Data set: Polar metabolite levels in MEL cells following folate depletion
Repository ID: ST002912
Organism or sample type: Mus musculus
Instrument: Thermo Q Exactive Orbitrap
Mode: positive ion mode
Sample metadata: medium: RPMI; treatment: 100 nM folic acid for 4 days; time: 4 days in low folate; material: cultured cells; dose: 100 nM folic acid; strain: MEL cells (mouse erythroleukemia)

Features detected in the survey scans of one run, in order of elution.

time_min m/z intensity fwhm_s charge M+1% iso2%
14.63 259.238 5.9e4 7 - - -
14.66 252.163 2.0e5 22 2 33 -
14.66 227.175 6.4e4 239 - - -
14.66 124.041 4.9e4 12 - - -
14.68 120.102 5.3e4 123 - - -
14.68 212.164 5.0e4 199 - - -
14.71 175.112 1.2e5 6 - - -
14.71 203.183 5.2e4 169 - - -
14.76 779.609 5.5e4 15 - - -
14.78 779.426 7.4e4 9 - - -
14.78 151.096 7.2e4 262 - - -
14.88 156.077 6.8e4 236 - - -
14.88 779.518 6.4e4 14 - - -
14.93 714.476 9.8e4 21 - - -
14.93 290.123 5.4e4 111 - - -
14.96 714.893 8.9e4 6 - - -
15.01 136.022 5.6e4 266 - - -
15.08 182.165 1.9e5 325 - - -
15.08 124.041 5.9e4 12 - - -
15.11 714.726 1.3e5 17 - - -
15.13 164.067 1.3e5 244 - - -
15.16 148.097 6.4e4 261 - - -
15.16 166.046 6.0e4 255 - - -
15.16 245.222 6.0e4 110 - - -
15.16 158.118 5.8e4 261 - - -
15.16 131.118 5.2e4 249 - - -
15.18 217.191 8.0e4 267 - - -
15.21 779.609 7.0e4 8 - - -
15.23 124.041 5.2e4 6 - - -
15.28 155.107 5.8e4 255 - - -
15.43 257.933 7.1e4 16 - - -
15.46 340.268 6.2e4 271 - - -
15.49 779.610 5.2e4 8 - - -
15.69 228.232 6.2e4 264 - - -
15.69 124.041 5.9e4 32 - - -
15.76 714.558 6.4e4 12 - - -
15.76 714.809 5.1e4 6 - - -
15.79 116.045 6.0e4 42 - - -
15.81 257.153 8.2e4 15 - - -
15.91 141.051 7.0e4 249 - - -
16.16 396.394 5.2e4 62 - - -
16.21 210.100 4.9e4 69 - - -
16.26 270.148 6.6e4 53 - - -
16.34 90.055 5.1e4 259 - - -
16.42 176.139 6.7e4 71 - - -
16.42 124.041 5.5e4 83 - - -
16.84 159.149 3.7e5 333 - - -
16.84 287.244 9.9e4 68 - - -
16.84 163.133 5.3e4 266 - - -
16.89 159.168 1.0e5 89 - - -
17.07 144.138 9.0e4 317 - - -
17.20 346.982 6.7e4 147 - - -
17.32 311.945 5.1e4 112 - - -
17.47 256.983 5.3e4 156 - - -
17.67 233.967 8.8e4 157 - - -
17.72 185.165 8.4e4 326 - - -
17.72 87.092 7.9e4 277 - - -
17.90 351.937 1.0e5 172 - - -
17.95 250.994 5.5e4 88 - - -
18.08 155.990 7.0e4 162 - - -
18.10 128.071 5.4e4 259 - - -
18.20 221.017 5.8e4 237 - - -
18.25 197.017 1.9e5 175 - - -
18.28 157.134 2.1e5 317 1 12 -
18.28 143.154 2.1e5 336 - - -
18.28 198.001 1.4e5 175 - - -
18.28 174.001 9.2e4 119 - - -
18.28 297.960 5.8e4 127 - - -
18.35 273.960 1.0e5 127 - - -
18.43 274.944 5.0e4 101 - - -
18.48 374.903 1.0e5 113 - - -
18.50 143.040 5.9e5 186 - - -
18.50 119.040 1.1e5 131 - - -
18.50 181.939 8.8e4 30 - - -
18.53 120.024 7.7e4 131 - - -
18.55 102.013 8.5e4 183 - - -
18.61 89.107 1.7e5 119 - - -
18.63 296.926 1.2e5 40 - - -
18.63 145.019 5.6e4 103 - - -
18.66 362.898 5.9e4 15 - - -
18.68 168.946 5.2e5 8 - - -
18.76 140.971 4.2e5 7 - - -
18.76 250.051 8.3e4 13 - - -
18.78 245.233 9.8e4 104 - - -
18.78 218.949 7.1e4 40 - - -
18.81 203.223 1.8e5 55 - - -
18.83 122.006 6.0e4 258 - - -
18.85 96.957 5.4e4 24 - - -
18.88 202.921 3.1e5 49 - - -
18.88 128.961 2.3e5 4 - - -
18.88 128.992 1.7e5 6 - - -
18.88 168.937 1.0e5 9 - - -
18.88 329.005 9.2e4 22 - - -
18.88 125.107 6.0e4 260 - - -
18.90 128.914 2.4e5 7 - - -
18.90 162.929 2.4e5 22 - - -
18.90 126.055 1.1e5 110 - - -
18.90 136.950 1.1e5 14 - - -
18.90 729.792 1.1e5 6 - - -
18.90 837.725 9.9e4 4 - - -
18.90 184.920 8.5e4 10 - - -
18.93 128.946 2.9e5 7 - - -
18.93 186.944 2.8e5 27 - - -
18.93 252.025 5.3e4 4 - - -
18.95 128.961 4.1e5 4 - - -
18.95 312.907 2.3e5 41 - - -
18.95 398.872 1.2e5 36 - - -
18.95 256.058 8.7e4 12 - - -
18.95 217.104 8.3e4 16 - - -
18.95 334.874 5.9e4 4 - - -
18.95 254.932 5.1e4 3 - - -
18.97 128.964 1.9e5 7 - - -
18.97 91.743 1.5e5 10 - - -
18.97 250.948 1.4e5 4 - - -
18.97 215.223 1.1e5 11 - - -
18.97 261.130 9.9e4 14 - - -
18.97 356.855 7.3e4 6 - - -
18.97 292.920 5.6e4 3 - - -
18.97 253.923 4.9e4 7 - - -
19.00 226.936 2.1e5 47 - - -
19.00 498.830 1.6e5 5 - - -
19.00 84.963 1.1e5 10 - - -
19.00 399.250 8.3e4 4 - - -
19.00 360.890 7.8e4 6 - - -
19.00 169.005 6.7e4 6 - - -
19.00 440.829 6.5e4 9 - - -
19.00 319.894 6.3e4 4 - - -
19.00 168.887 5.7e4 7 - - -
19.00 282.221 5.2e4 4 - - -
19.02 292.908 2.3e5 43 - - -
19.02 162.953 2.2e5 44 - - -
19.02 378.905 1.3e5 4 - - -
19.02 235.015 1.0e5 7 - - -
19.02 504.849 7.5e4 17 - - -
19.02 274.789 6.8e4 4 - - -
19.02 261.120 5.2e4 10 - - -
19.02 334.865 5.1e4 10 - - -
19.02 434.857 5.1e4 7 - - -
19.04 129.001 3.3e5 9 - - -
19.04 644.339 2.5e5 9 - - -
19.04 168.953 2.1e5 14 - - -
19.04 125.071 1.4e5 536 - - -
19.04 518.365 1.3e5 4 - - -
19.04 235.035 1.0e5 6 - - -
19.04 546.793 9.4e4 31 - - -
19.04 292.876 9.1e4 26 - - -
19.04 414.361 6.8e4 3 - - -
19.04 441.297 5.6e4 4 - - -
19.05 274.922 1.6e5 28 - - -
19.05 275.060 5.5e4 10 - - -
19.07 625.802 4.7e5 7 - - -
19.07 234.929 4.3e5 9 - - -
19.07 549.868 3.7e5 6 - - -
19.07 615.813 3.2e5 18 - - -
19.07 444.851 2.3e5 34 - - -
19.07 572.850 2.0e5 10 - - -
19.07 484.843 2.0e5 22 - - -
19.07 918.267 1.6e5 7 - - -
19.07 896.286 1.4e5 6 - - -
19.07 531.816 1.3e5 10 - - -
19.07 464.844 1.3e5 10 - - -
19.07 500.330 1.1e5 6 - - -
19.07 414.375 1.0e5 4 - - -
19.07 520.338 1.0e5 5 - - -
19.07 210.196 1.0e5 6 - - -
19.07 79.646 9.8e4 16 - - -
19.07 394.365 9.3e4 9 - - -
19.07 127.969 9.0e4 13 - - -
19.07 340.854 9.0e4 11 - - -
19.07 519.821 7.1e4 7 - - -
19.07 498.356 7.1e4 11 - - -
19.07 467.857 6.8e4 4 - - -
19.07 466.886 2.6e5 17 - - -
19.09 234.077 5.5e5 43 - - -
19.09 802.783 5.5e5 23 - - -
19.09 466.840 5.3e5 14 - - -
19.09 128.914 4.8e5 18 - - -
19.09 527.886 4.4e5 24 - - -
19.09 487.868 3.7e5 24 - - -
19.09 106.971 3.4e5 30 - - -
19.09 488.840 3.4e5 21 - - -
19.09 939.747 2.8e5 23 - - -
19.09 531.832 2.5e5 17 - - -
19.09 747.829 2.5e5 18 - - -
19.09 444.873 2.4e5 23 - - -
19.09 728.822 2.3e5 6 - - -
19.09 845.274 1.5e5 7 - - -
19.09 509.348 1.4e5 14 - - -
19.09 846.745 1.3e5 6 - - -
19.09 708.812 1.2e5 9 - - -
19.09 72.757 1.1e5 16 - - -
19.09 528.834 1.0e5 4 - - -
19.09 70.315 9.4e4 11 - - -
19.09 526.831 8.7e4 7 - - -
19.09 73.196 8.2e4 9 - - -
19.09 487.365 7.7e4 9 - - -
19.09 305.157 7.5e4 6 - - -
19.09 79.646 7.4e4 6 - - -
19.09 356.897 7.2e4 7 - - -
19.09 398.840 7.0e4 11 - - -
